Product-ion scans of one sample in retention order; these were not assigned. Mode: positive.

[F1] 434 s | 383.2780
1. {383.2827, 100}
2. {367.3432, 18}
3. {381.2070, 10}
4. {381.2727, 10}
5. {184.0740, 8}
6. {148.0370, 8}
7. {356.1842, 8}
8. {317.2073, 8}
9. {325.1320, 7}
10. {325.2056, 7}

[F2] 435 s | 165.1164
1. {124.0885, 100}
2. {165.1149, 25}
3. {125.0831, 23}
4. {122.0737, 10}
5. {122.1023, 10}
6. {123.0926, 8}
7. {148.0879, 7}
8. {123.0125, 7}
9. {124.0373, 7}
10. {163.0769, 6}

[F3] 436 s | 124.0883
1. {124.0886, 100}
2. {83.0630, 2}
3. {107.0597, 1}
4. {82.0673, 1}

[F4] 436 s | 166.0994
1. {124.0892, 100}
2. {166.0992, 82}
3. {84.0454, 5}
4. {105.0336, 5}
5. {85.0416, 5}
6. {137.0276, 4}
7. {108.0637, 4}
8. {83.0489, 4}
9. {125.0790, 4}
10. {124.0488, 4}

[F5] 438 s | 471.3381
1. {471.3360, 100}
2. {446.8627, 18}
3. {341.6962, 12}
4. {469.3212, 10}
5. {299.1476, 10}
6. {424.3617, 10}
7. {88.0404, 9}
8. {188.0693, 9}
9. {231.0537, 9}
10. {468.3126, 9}

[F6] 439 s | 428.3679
1. {226.9667, 100}
2. {165.0876, 59}
3. {166.0906, 54}
4. {100.1166, 51}
5. {363.0421, 51}
6. {81.0659, 48}
7. {204.1105, 40}
8. {324.3236, 38}
9. {118.9751, 37}
10. {426.3092, 35}

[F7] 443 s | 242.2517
1. {242.2515, 100}
2. {107.9746, 15}
3. {125.0339, 15}
4. {200.0681, 13}
5. {161.0984, 11}
6. {185.0801, 11}
7. {227.1055, 11}
8. {184.0698, 10}
9. {209.1550, 9}
10. {168.1497, 7}

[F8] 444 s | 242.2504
1. {242.2505, 100}
2. {224.2419, 11}
3. {79.0545, 10}
4. {95.0490, 9}
5. {84.0875, 9}
6. {215.1660, 8}
7. {125.0342, 8}
8. {102.0947, 7}
9. {83.0853, 6}
10. {201.0754, 6}

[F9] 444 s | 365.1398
1. {365.1400, 100}
2. {226.9456, 8}
3. {235.9402, 6}
4. {141.0943, 6}
5. {318.2786, 5}
6. {204.8956, 5}
7. {363.2850, 5}
8. {243.0993, 5}
9. {327.1503, 5}
10. {363.2021, 5}

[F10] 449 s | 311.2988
1. {270.2816, 100}
2. {271.2838, 19}
3. {125.1351, 9}
4. {149.1352, 9}
5. {248.2422, 8}
6. {265.2698, 7}
7. {153.1261, 6}
8. {247.2467, 6}
9. {109.1035, 5}
10. {107.0885, 5}

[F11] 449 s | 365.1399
1. {365.1384, 100}
2. {363.3787, 8}
3. {123.0820, 6}
4. {363.2886, 6}
5. {305.0471, 6}
6. {279.0580, 5}
7. {87.0457, 5}
8. {112.1142, 5}
9. {307.9753, 4}
10. {227.9644, 4}

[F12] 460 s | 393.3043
1. {305.2517, 100}
2. {225.8834, 91}
3. {308.1128, 86}
4. {249.2537, 80}
5. {149.1349, 77}
6. {337.1155, 77}
7. {195.1128, 74}
8. {214.0988, 69}
9. {256.9733, 69}
10. {391.3019, 69}

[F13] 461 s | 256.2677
1. {256.2674, 100}
2. {84.0832, 13}
3. {113.0517, 10}
4. {99.1187, 9}
5. {216.0409, 8}
6. {182.0912, 7}
7. {89.0645, 7}
8. {93.0724, 7}
9. {111.0677, 7}
10. {138.9044, 6}

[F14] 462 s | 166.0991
1. {166.1006, 100}
2. {124.0880, 67}
3. {125.0730, 10}
4. {125.0900, 9}
5. {84.0461, 5}
6. {137.1001, 4}
7. {149.0696, 4}
8. {136.0981, 3}
9. {107.0621, 3}

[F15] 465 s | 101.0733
1. {101.0730, 100}
2. {98.0159, 11}
3. {79.9989, 7}

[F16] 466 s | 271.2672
1. {230.1380, 100}
2. {83.0885, 66}
3. {87.0894, 55}
4. {104.0808, 45}
5. {188.1204, 42}
6. {130.1171, 40}
7. {133.8763, 40}
8. {172.0899, 37}
9. {88.0780, 31}
10. {170.0749, 31}

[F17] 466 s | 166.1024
1. {166.1003, 100}
2. {124.0887, 59}
3. {148.0914, 6}
4. {149.0742, 4}
5. {123.0897, 4}
6. {125.0849, 3}
7. {151.0083, 3}
8. {125.0712, 3}
9. {149.0944, 3}
10. {84.0454, 2}

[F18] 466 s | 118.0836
1. {94.9469, 100}
2. {95.0157, 62}

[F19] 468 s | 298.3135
1. {298.3130, 100}
2. {256.2696, 22}
3. {196.1329, 11}
4. {136.0463, 8}
5. {185.8936, 7}
6. {133.0698, 7}
7. {112.1244, 6}
8. {109.1059, 6}
9. {206.1376, 6}
10. {207.1370, 6}

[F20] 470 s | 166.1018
1. {166.1004, 100}
2. {124.0886, 52}
3. {125.0901, 10}
4. {149.0727, 6}
5. {125.0707, 6}
6. {84.0471, 5}
7. {83.8833, 4}
8. {126.0770, 3}
9. {85.0390, 3}
10. {107.0596, 2}

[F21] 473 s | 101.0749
1. {101.0719, 100}
2. {98.0188, 5}
3. {83.0907, 4}

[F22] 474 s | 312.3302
1. {312.3317, 100}
2. {149.0622, 36}
3. {270.2794, 11}
4. {284.1498, 7}
5. {159.0609, 6}
6. {228.1281, 6}
7. {121.0783, 5}
8. {88.0530, 5}
9. {176.9950, 5}
10. {137.0572, 5}

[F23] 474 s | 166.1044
1. {166.1011, 100}
2. {124.0881, 70}
3. {148.0900, 10}
4. {107.0605, 8}
5. {125.0945, 8}
6. {124.0660, 7}
7. {125.0725, 6}
8. {107.0290, 6}
9. {109.0303, 5}
10. {149.0957, 5}

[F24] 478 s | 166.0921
1. {124.0890, 100}
2. {125.0876, 11}
3. {148.0831, 6}
4. {151.0142, 5}
5. {85.0418, 5}
6. {124.0666, 5}
7. {149.0732, 5}
8. {108.0818, 4}
9. {123.0894, 4}
10. {124.0516, 4}

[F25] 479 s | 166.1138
1. {124.0892, 100}
2. {148.0908, 15}
3. {125.0893, 8}
4. {144.0039, 6}
5. {149.0771, 5}
6. {83.0618, 5}
7. {141.0638, 5}
8. {138.1023, 4}
9. {84.0464, 3}
10. {97.1097, 3}

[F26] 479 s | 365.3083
1. {107.9668, 100}
2. {321.1328, 88}
3. {170.0674, 85}
4. {90.9753, 79}
5. {168.9169, 76}
6. {305.1411, 76}
7. {184.8937, 70}
8. {168.0449, 64}
9. {151.0078, 61}
10. {363.2203, 61}

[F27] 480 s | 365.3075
1. {365.3091, 100}
2. {90.9789, 42}
3. {226.9618, 34}
4. {158.9683, 32}
5. {305.1309, 31}
6. {325.1034, 28}
7. {197.1149, 26}
8. {298.1402, 26}
9. {222.9986, 23}
10. {363.2463, 21}

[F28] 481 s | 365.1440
1. {365.1394, 100}
2. {321.1668, 10}
3. {241.1898, 9}
4. {218.9270, 8}
5. {250.0153, 8}
6. {227.1498, 8}
7. {156.0940, 7}
8. {211.0987, 7}
9. {89.0603, 6}
10. {212.1185, 6}

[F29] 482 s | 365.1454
1. {365.1417, 100}
2. {184.8963, 9}
3. {182.8951, 7}
4. {228.9651, 7}
5. {363.2964, 7}
6. {363.1810, 7}
7. {319.1617, 5}
8. {281.1639, 5}
9. {207.0981, 5}
10. {292.9099, 5}

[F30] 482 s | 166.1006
1. {124.0892, 100}
2. {166.1006, 81}
3. {127.0531, 6}
4. {125.0673, 4}
5. {126.0988, 3}
6. {85.0405, 3}
7. {84.0451, 3}
8. {84.0810, 3}
9. {107.0618, 3}
10. {125.0920, 3}

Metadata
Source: Homo sapiens
Acquired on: impact
Study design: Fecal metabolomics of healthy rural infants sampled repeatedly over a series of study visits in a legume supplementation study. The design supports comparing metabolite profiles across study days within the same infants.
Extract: ethanol-water (9:1)
Clinical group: healthy
Method: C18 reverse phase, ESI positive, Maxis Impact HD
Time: day 6
Material: feces
Title: Malawi Legume Study
